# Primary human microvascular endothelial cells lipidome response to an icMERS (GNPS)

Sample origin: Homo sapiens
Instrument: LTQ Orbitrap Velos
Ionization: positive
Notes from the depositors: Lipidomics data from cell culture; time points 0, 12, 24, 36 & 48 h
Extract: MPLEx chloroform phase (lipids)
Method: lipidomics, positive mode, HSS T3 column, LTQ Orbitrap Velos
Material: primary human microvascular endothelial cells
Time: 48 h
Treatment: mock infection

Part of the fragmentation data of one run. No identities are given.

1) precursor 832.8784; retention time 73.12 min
95.0844 (36), 104.1063 (20), 107.0837 (22), 121.0995 (26), 123.1164 (28), 124.9991 (89), 175.1112 (21), 184.0726 (999), 185.0759 (128), 203.1432 (57), 267.2675 (21), 759.8483 (54), 815.8835 (31)

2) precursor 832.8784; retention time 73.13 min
184.0605 (36), 759.8629 (47), 780.8508 (131), 798.1704 (83), 798.8763 (999), 815.8882 (118), 816.8535 (232)

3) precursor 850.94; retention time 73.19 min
551.5311 (56), 577.5213 (99), 795.7109 (62), 814.9224 (114), 815.8985 (126), 832.9126 (999), 833.9324 (67)

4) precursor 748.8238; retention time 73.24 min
284.2903 (24), 300.3171 (31), 342.3126 (78), 364.2423 (32), 370.3932 (32), 713.8870 (45), 730.7066 (215), 731.8028 (999)

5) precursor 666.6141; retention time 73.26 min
115.0725 (426), 300.3239 (931), 310.8345 (377), 347.3238 (413), 352.3949 (859), 357.3918 (484), 388.6845 (416), 469.3241 (487), 493.5433 (413), 528.1799 (381), 554.0644 (440), 576.6406 (999), 647.7275 (599), 650.0646 (424)

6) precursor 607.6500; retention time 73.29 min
590.8526 (999), 591.8850 (756)

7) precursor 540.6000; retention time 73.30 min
300.3248 (440), 301.3281 (999), 302.3314 (560), 311.3473 (25), 329.3587 (56), 330.3629 (47), 338.3756 (34), 339.3805 (83), 340.3837 (73)

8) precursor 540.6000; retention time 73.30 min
302.3403 (999), 338.4206 (23)

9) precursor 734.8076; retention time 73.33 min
169.1210 (27), 184.0420 (29), 356.4012 (103), 370.3793 (41), 716.9440 (214), 717.8650 (999)

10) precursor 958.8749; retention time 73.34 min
575.5386 (42), 577.5392 (36), 603.5676 (522), 605.5750 (25), 631.6061 (861), 657.7307 (28), 659.6314 (999), 660.2684 (26), 685.6827 (48), 687.6605 (405), 923.8893 (27), 941.2672 (46), 941.9147 (403)

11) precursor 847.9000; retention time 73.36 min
259.1235 (52), 548.6434 (83), 576.5554 (74), 662.6376 (78), 735.0231 (43), 773.9305 (58), 787.7624 (56), 791.8676 (88), 794.7988 (76), 812.0508 (71), 812.9021 (707), 815.7998 (46), 829.8979 (601), 830.8701 (999)

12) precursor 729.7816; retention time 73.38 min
435.4760 (125), 477.4818 (130), 505.5242 (126), 519.6114 (108), 547.6906 (118), 575.6412 (114), 589.6599 (126), 603.6771 (112), 631.7199 (134), 645.6838 (157), 659.7131 (131), 673.7747 (151), 702.9567 (109), 711.7720 (999)
